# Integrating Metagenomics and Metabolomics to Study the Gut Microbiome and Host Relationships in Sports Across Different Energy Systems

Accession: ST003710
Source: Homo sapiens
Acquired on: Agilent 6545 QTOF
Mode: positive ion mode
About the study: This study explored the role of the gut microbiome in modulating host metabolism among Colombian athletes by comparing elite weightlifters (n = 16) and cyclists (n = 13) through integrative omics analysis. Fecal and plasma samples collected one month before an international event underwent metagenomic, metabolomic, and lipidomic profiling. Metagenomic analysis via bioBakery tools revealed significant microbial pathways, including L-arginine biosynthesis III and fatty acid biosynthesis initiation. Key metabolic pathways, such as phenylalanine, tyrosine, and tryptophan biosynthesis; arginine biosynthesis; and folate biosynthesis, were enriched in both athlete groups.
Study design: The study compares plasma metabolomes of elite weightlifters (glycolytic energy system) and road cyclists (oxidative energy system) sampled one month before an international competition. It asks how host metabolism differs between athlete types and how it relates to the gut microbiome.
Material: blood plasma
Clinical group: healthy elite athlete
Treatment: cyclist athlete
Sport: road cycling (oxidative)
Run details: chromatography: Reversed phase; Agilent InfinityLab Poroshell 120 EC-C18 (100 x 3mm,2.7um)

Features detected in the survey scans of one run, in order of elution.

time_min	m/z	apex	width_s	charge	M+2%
17.08	766.689	2.5e3	12	-	-
17.08	1059.796	2.5e3	81	-	-
17.08	772.237	2.4e3	34	-	-
17.09	696.616	3.2e3	6	-	-
17.09	391.357	2.5e3	4	-	-
17.09	121.101	2.2e3	28	-	-
17.09	782.149	2.0e3	23	-	-
17.09	416.037	1.9e3	24	-	-
17.09	898.611	1.9e3	9	-	-
17.11	1068.702	7.1e3	4	-	-
17.11	241.097	6.6e3	5	-	-
17.11	631.164	6.6e3	4	-	-
17.11	300.176	5.4e3	5	-	-
17.11	605.236	4.4e3	5	-	-
17.11	667.185	4.0e3	4	-	-
17.11	606.244	3.3e3	5	-	-
17.11	637.157	2.9e3	4	-	-
17.11	227.119	2.5e3	4	-	-
17.11	578.129	2.4e3	6	-	-
17.13	642.154	2.2e3	4	-	-
17.13	953.708	2.1e3	8	-	-
17.14	489.415	3.4e3	4	-	-
17.14	283.049	3.1e3	52	-	-
17.14	729.161	2.3e3	22	-	-
17.14	746.651	2.2e3	8	-	-
17.16	445.389	6.8e3	5	-	-
17.16	462.416	6.3e3	5	-	-
17.16	401.363	4.8e3	5	-	-
17.16	648.463	2.9e3	50	-	-
17.16	467.372	2.7e3	4	-	-
17.16	383.332	2.3e3	11	-	-
17.16	754.578	1.9e3	8	-	-
17.16	766.216	1.7e3	12	-	-
17.16	844.523	1.6e3	5	-	-
17.18	789.563	6.6e3	13	-	-
17.18	535.473	5.9e3	5	-	-
17.18	597.450	5.8e3	7	1	-
17.18	711.543	5.6e3	11	1	-
17.18	1072.309	5.3e3	62	-	-
17.18	859.499	5.1e3	96	-	-
17.18	557.456	5.0e3	9	-	-
17.18	833.643	3.6e3	22	-	-
17.18	505.426	3.6e3	10	-	-
17.18	271.319	3.4e3	59	-	-
17.18	523.438	3.3e3	8	-	-
17.18	695.507	3.1e3	21	-	-
17.18	805.599	2.8e3	9	-	-
17.18	849.553	2.6e3	9	-	-
17.18	740.557	2.6e3	54	-	-
17.18	824.611	2.4e3	23	-	-
17.18	857.587	2.3e3	15	-	-
17.18	826.557	2.3e3	9	-	-
17.18	840.589	2.0e3	6	-	-
17.18	297.242	1.7e3	14	-	-
17.18	326.399	1.4e3	11	-	-
17.19	790.620	6.9e3	151	-	-
17.19	778.590	2.6e3	28	-	-
17.19	830.619	2.1e3	17	-	-
17.19	223.082	2.0e3	16	-	-
17.21	868.515	2.6e3	43	-	-
17.21	860.615	2.5e3	20	-	-
17.21	850.558	2.4e3	14	-	-
17.21	107.086	2.3e3	10	-	-
17.23	614.536	3.2e3	5	-	-
17.23	848.650	2.6e3	158	-	-
17.23	620.491	2.4e3	6	-	-
17.23	727.625	2.3e3	40	-	-
17.23	304.334	1.8e3	115	-	-
17.23	698.254	1.7e3	12	-	-
17.24	435.349	4.0e3	5	-	-
17.24	429.373	3.3e3	29	-	-
17.24	744.194	3.2e3	60	-	-
17.24	866.504	2.5e3	46	-	-
17.24	935.885	2.5e3	30	-	-
17.24	1037.783	2.4e3	30	-	-
17.24	298.380	2.2e3	50	-	-
17.26	898.464	3.5e3	40	-	-
17.26	279.094	2.9e3	32	-	-
17.26	507.105	2.1e3	16	-	-
17.26	560.476	2.0e3	8	-	-
17.26	416.038	1.6e3	10	-	-
17.28	909.513	6.2e3	36	-	-
17.28	537.536	6.1e3	20	1	-
17.28	907.497	5.2e3	42	-	-
17.28	719.539	2.3e3	32	-	-
17.28	563.500	2.0e3	13	-	-
17.28	559.517	1.9e3	9	-	-
17.28	824.768	1.5e3	6	-	-
17.29	341.018	5.4e3	60	-	-
17.29	647.460	3.9e3	50	-	-
17.29	862.788	3.3e3	34	-	-
17.29	930.493	2.6e3	10	-	-
17.29	721.582	1.9e3	31	-	-
17.29	811.467	1.8e3	9	-	-
17.29	1058.292	1.6e3	10	-	-
17.31	781.150	3.7e3	8	-	-
17.31	228.269	3.4e3	127	-	-
17.31	928.478	3.3e3	24	-	-
17.31	664.625	3.1e3	18	-	-
17.31	573.451	3.0e3	24	-	-
17.31	890.500	2.5e3	56	-	-
17.31	184.088	2.5e3	12	-	-
17.31	876.801	2.4e3	31	-	-
17.31	874.787	2.3e3	25	-	-
17.31	720.591	2.3e3	15	-	-
17.31	968.715	1.9e3	6	-	-
17.31	587.457	1.9e3	16	-	-
17.32	284.332	6.3e3	118	-	-
17.32	445.369	2.5e3	13	-	-
17.32	769.714	2.3e3	17	-	-
17.32	981.278	2.2e3	11	-	-
17.32	818.660	2.0e3	8	-	-
17.34	563.468	7.1e3	17	-	-
17.34	896.453	5.1e3	38	1	-
17.34	1037.281	3.2e3	64	-	-
17.34	212.237	2.8e3	54	-	-
17.34	854.655	2.6e3	22	-	-
17.34	796.741	2.5e3	7	-	-
17.34	854.621	2.4e3	34	-	-
17.34	531.409	2.3e3	11	-	-
17.36	279.159	7.3e3	4	-	-
17.36	579.498	6.5e3	8	1	-
17.36	93.034	5.8e3	5	-	-
17.36	691.567	5.6e3	55	-	-
17.36	1073.309	5.3e3	55	-	-
17.36	778.574	2.9e3	23	-	-
17.36	699.597	2.7e3	42	-	-
17.36	794.723	2.3e3	25	-	-
17.36	283.264	2.1e3	7	-	-
17.36	119.086	2.1e3	5	-	-
17.36	1025.252	1.8e3	8	-	-
17.37	601.481	4.8e3	11	1	-
17.37	740.640	3.3e3	66	-	-
17.37	900.802	3.1e3	45	-	-
17.37	402.359	2.6e3	33	-	-
17.39	619.489	7.3e3	7	1	-
17.39	948.468	6.7e3	40	-	-
17.39	566.413	4.6e3	11	-	-
17.39	561.488	4.3e3	29	-	-
17.39	1075.307	3.9e3	64	-	-
17.39	886.525	3.4e3	74	1	-
17.39	924.270	3.3e3	17	-	-
17.39	934.882	3.0e3	64	-	-
17.39	836.670	2.1e3	8	-	-
17.39	975.486	1.7e3	8	-	-
17.41	883.495	6.7e3	38	-	-
17.41	393.298	6.2e3	6	-	-
17.41	371.316	6.0e3	5	-	-
17.41	516.424	5.7e3	14	-	-
17.41	111.044	5.4e3	4	-	-
17.41	601.528	5.4e3	12	1	-
17.41	985.258	4.3e3	36	-	-
17.41	1059.294	4.0e3	64	-	-
17.41	155.070	3.1e3	36	-	-
17.41	355.285	2.6e3	9	-	-
17.41	549.411	2.4e3	5	-	-
17.41	892.800	1.8e3	15	-	-
17.42	593.476	4.8e3	11	1	-
17.42	1056.297	3.7e3	52	-	-
17.42	726.624	3.0e3	55	-	-
17.42	147.066	3.0e3	42	-	-
17.42	901.805	2.5e3	26	-	-
17.42	933.512	2.2e3	18	-	-
17.42	951.482	2.2e3	30	-	-
17.42	878.476	2.2e3	56	-	-
17.42	971.694	2.0e3	14	-	-
17.42	393.321	1.8e3	24	-	-
17.42	432.088	1.8e3	8	-	-
17.44	312.327	4.9e3	5	-	-
17.44	1036.778	3.1e3	65	-	-
17.44	910.518	3.1e3	82	-	-
17.44	925.272	2.7e3	15	1	-
17.44	811.468	2.5e3	7	-	-
17.44	826.560	2.2e3	7	-	-
17.44	799.634	2.1e3	8	-	-
17.44	895.005	2.1e3	19	3	-
17.44	755.544	1.9e3	10	-	-
17.44	916.519	1.7e3	6	-	-
17.46	949.470	3.9e3	74	1	-
17.46	976.495	2.9e3	39	-	-
17.46	986.257	2.8e3	29	-	-
17.46	924.485	2.7e3	57	-	-
17.46	974.481	2.7e3	38	-	-
17.46	589.446	2.5e3	6	-	-
17.46	769.718	2.3e3	14	-	-
17.46	1002.283	2.3e3	22	-	-
17.46	603.536	1.9e3	18	-	-
17.46	533.448	1.8e3	10	-	-
17.46	968.718	1.6e3	15	-	-
17.47	854.700	3.0e3	197	-	-
17.47	868.517	2.5e3	25	-	-
17.47	754.654	2.2e3	14	-	-
17.47	885.509	2.1e3	18	-	-
17.47	724.528	2.1e3	15	-	-
17.47	863.791	1.9e3	19	-	-
17.47	698.255	1.9e3	4	-	-
17.49	889.807	5.0e3	31	-	-
17.49	790.694	2.6e3	45	-	-
17.49	741.642	2.2e3	14	-	-
17.51	537.396	5.8e3	11	1	-
17.51	515.414	5.2e3	18	-	-
17.51	1054.298	4.6e3	43	-	-
17.51	822.756	3.1e3	56	1	-
17.51	279.094	2.7e3	35	-	-
17.51	824.604	2.5e3	7	-	-
17.51	567.418	2.2e3	12	-	-
17.51	778.692	2.1e3	28	1	-
17.51	980.279	1.9e3	25	-	-
17.52	97.102	6.6e3	7	-	-
17.52	431.353	5.7e3	9	-	-
17.52	69.070	5.7e3	5	-	-
17.52	121.101	5.6e3	6	-	-
17.52	340.387	5.5e3	5	-	-
17.52	1074.308	5.5e3	54	-	-
17.52	135.117	5.1e3	6	-	-
17.52	599.465	4.0e3	7	-	-
17.52	95.086	4.0e3	6	-	-
17.52	848.772	3.9e3	32	1	-
17.52	532.441	3.7e3	17	-	-
17.52	71.086	3.7e3	20	-	-
17.52	123.117	3.3e3	5	-	-
17.52	850.785	3.3e3	41	-	-
17.52	447.347	3.2e3	15	-	-
17.52	1001.286	2.7e3	20	2	-
17.52	399.251	2.4e3	30	-	-
17.52	752.675	2.2e3	20	-	-
17.52	824.770	2.1e3	10	-	-
17.52	212.238	2.1e3	11	-	-
17.52	753.564	2.0e3	9	-	-
17.54	1000.790	6.7e3	5	1	-
17.54	109.102	6.6e3	7	-	-
17.54	100.076	6.5e3	4	-	-
17.54	296.296	6.5e3	4	-	-
17.54	888.803	6.4e3	34	-	-
17.54	55.055	5.5e3	4	-	-
17.54	57.070	5.1e3	6	-	-
17.54	111.117	4.7e3	7	-	-
17.54	149.133	4.5e3	4	-	-
17.54	139.112	4.2e3	8	-	-
17.54	502.375	3.9e3	222	-	-
17.54	656.510	3.4e3	8	-	-
17.54	298.365	3.3e3	17	-	-
17.54	107.086	3.2e3	8	-	-
17.54	83.086	3.0e3	4	-	-
17.54	1057.297	2.9e3	54	-	-
17.54	279.160	2.6e3	4	-	-
17.56	1055.299	4.4e3	47	-	-
17.56	398.343	3.1e3	10	-	-
17.56	600.469	3.0e3	62	-	-
17.56	576.470	1.9e3	7	-	-
17.57	305.304	5.7e3	136	-	-
17.57	766.691	3.0e3	25	-	-
17.59	923.478	1.8e3	13	-	-
17.59	815.578	1.7e3	15	-	-
17.61	816.641	2.9e3	47	-	-
17.61	975.482	1.5e3	7	-	-
17.62	360.363	3.9e3	132	-	-
17.62	481.286	3.3e3	4	-	-
17.62	765.559	3.2e3	29	-	-
17.62	876.571	2.6e3	28	-	-
17.62	828.596	2.1e3	6	-	-
17.62	977.499	2.1e3	7	-	-
17.64	848.547	4.9e3	33	1	-
17.64	347.178	4.7e3	4	-	-
17.64	972.466	3.3e3	18	1	-
17.65	789.563	4.6e3	14	-	-
17.65	754.566	3.9e3	36	-	-
17.65	682.636	3.1e3	19	-	-
17.65	761.343	2.9e3	5	-	-
17.65	922.472	2.8e3	40	-	-
17.65	782.063	2.2e3	8	-	-
17.65	823.602	1.8e3	6	-	-
17.65	859.605	1.8e3	12	-	-
17.65	857.584	1.6e3	8	-	-
17.65	841.489	1.6e3	10	-	-
17.67	747.609	5.2e3	174	-	-
17.67	800.614	3.0e3	44	-	-
17.67	866.534	2.3e3	19	-	-
17.67	831.632	2.3e3	11	-	-
17.67	723.507	2.2e3	13	-	-
17.67	80.940	2.0e3	6	-	-
17.67	844.524	1.6e3	12	-	-
17.69	831.572	5.2e3	48	-	-
17.69	829.680	1.7e3	10	-	-
17.69	817.649	1.3e3	9	-	-
17.70	764.558	5.9e3	23	-	-
17.70	824.601	2.6e3	6	-	-
17.70	777.582	2.2e3	14	-	-
17.70	873.544	2.1e3	12	-	-
17.70	670.468	2.1e3	5	-	-
17.70	718.595	2.0e3	10	-	-
17.70	826.597	1.9e3	8	-	-
17.70	597.509	1.8e3	9	-	-
17.72	371.101	6.0e3	5	-	-
17.72	223.064	3.0e3	13	-	-
17.72	865.525	2.9e3	39	-	-
17.72	674.506	2.9e3	20	-	-
17.72	753.579	2.8e3	13	-	-
17.72	755.541	2.5e3	21	-	-
17.72	755.567	2.2e3	6	-	-
17.72	755.602	2.0e3	9	-	-
17.72	733.595	2.0e3	9	-	-
17.72	281.084	1.7e3	7	-	-
17.72	802.683	1.7e3	5	-	-
17.72	721.590	1.5e3	9	-	-
17.74	905.482	7.3e3	22	-	-
17.74	920.458	3.2e3	45	1	-
17.74	833.648	2.7e3	20	-	-
17.74	681.491	2.3e3	11	-	-
17.74	840.630	1.9e3	11	-	-
17.74	876.684	1.9e3	12	-	-
17.75	798.634	5.0e3	36	-	-
17.75	773.624	4.9e3	93	-	-
17.75	184.088	2.7e3	26	-	-
17.75	825.617	2.1e3	15	-	-
17.75	816.704	1.6e3	10	-	-
17.77	391.285	4.3e3	7	-	-
17.77	872.541	3.7e3	20	-	-
17.77	801.683	3.2e3	43	-	-
17.77	814.572	2.9e3	13	-	-
17.77	774.657	2.2e3	18	-	-
17.77	62.929	2.2e3	36	-	-
17.79	59.049	5.2e3	28	-	-
17.79	752.562	3.4e3	63	-	-
17.79	754.577	2.8e3	19	-	-
17.79	794.060	2.8e3	19	-	-
17.79	767.698	2.8e3	20	-	-
17.79	835.664	2.7e3	57	-	-
17.79	742.675	2.5e3	10	-	-
17.79	793.055	2.2e3	16	-	-
17.79	800.570	2.1e3	11	-	-
17.80	819.609	6.8e3	26	-	-
17.80	820.581	4.8e3	19	1	-
17.80	799.604	4.4e3	170	-	-
17.80	754.537	3.7e3	30	-	-
17.80	822.598	3.7e3	21	1	-
17.80	147.066	3.0e3	17	-	-
17.80	417.035	2.6e3	13	-	-
17.80	850.558	2.5e3	22	-	-
17.80	850.668	2.5e3	37	-	-
17.80	817.630	2.3e3	10	-	-
17.80	754.587	2.1e3	7	-	-
17.80	723.543	2.1e3	16	-	-
17.80	866.514	2.1e3	14	-	-
17.80	721.557	1.5e3	8	-	-
17.82	706.540	6.6e3	31	-	-
17.82	791.625	2.7e3	37	-	-
17.82	752.521	2.3e3	22	-	-
17.82	791.639	2.3e3	6	-	-
17.82	828.607	1.8e3	12	-	-
17.84	774.596	6.5e3	203	1	-
17.84	838.631	6.2e3	201	-	-
17.84	312.327	5.4e3	7	-	-
17.84	824.612	2.9e3	16	-	-
17.84	923.493	2.6e3	24	-	-
17.84	185.078	2.5e3	71	-	-
17.84	855.702	2.3e3	50	-	-
17.84	848.653	2.2e3	23	-	-
17.84	724.530	2.1e3	9	-	-
17.84	827.557	1.9e3	5	-	-
17.84	860.542	1.8e3	5	-	-
17.85	840.643	3.3e3	13	-	-
17.85	856.716	3.0e3	180	-	-
17.85	620.496	3.0e3	16	-	-
17.85	117.091	2.6e3	11	-	-
17.85	792.667	2.3e3	21	-	-
17.85	793.656	2.0e3	17	-	-
17.87	445.120	7.6e3	8	1	-
17.87	637.469	5.6e3	8	2	-
17.87	707.543	4.3e3	24	-	-
17.87	824.650	3.5e3	133	-	-
17.87	177.113	2.8e3	29	-	-
17.87	928.482	2.6e3	15	-	-
17.87	748.612	2.6e3	18	-	-
17.87	846.536	2.4e3	25	-	-
17.87	716.560	2.3e3	24	-	-
17.87	930.493	2.3e3	16	-	-
17.87	728.570	2.2e3	8	-	-
17.89	133.086	3.4e3	62	-	-
17.89	281.248	3.4e3	11	-	-
17.89	90.933	2.4e3	19	-	-
17.89	952.485	2.0e3	9	-	-
17.89	771.663	1.7e3	11	-	-
17.90	59.931	5.4e3	21	-	-
17.90	800.036	4.3e3	15	2	-
17.90	371.101	3.8e3	8	-	-
17.90	813.547	2.8e3	18	-	-
17.90	802.048	2.0e3	12	-	-
17.90	897.456	1.8e3	20	1	-
17.92	888.521	5.8e3	18	1	55
17.92	799.031	3.1e3	16	-	-
17.92	874.507	2.3e3	9	-	-
17.92	1010.430	2.1e3	9	-	-
17.92	878.488	1.8e3	17	-	-
17.94	746.657	2.7e3	16	-	-
17.94	753.578	2.3e3	9	-	-
17.94	811.033	2.3e3	14	-	-
17.94	1032.427	2.2e3	12	-	-
17.94	899.495	2.0e3	21	-	-
17.94	873.499	1.9e3	7	-	-
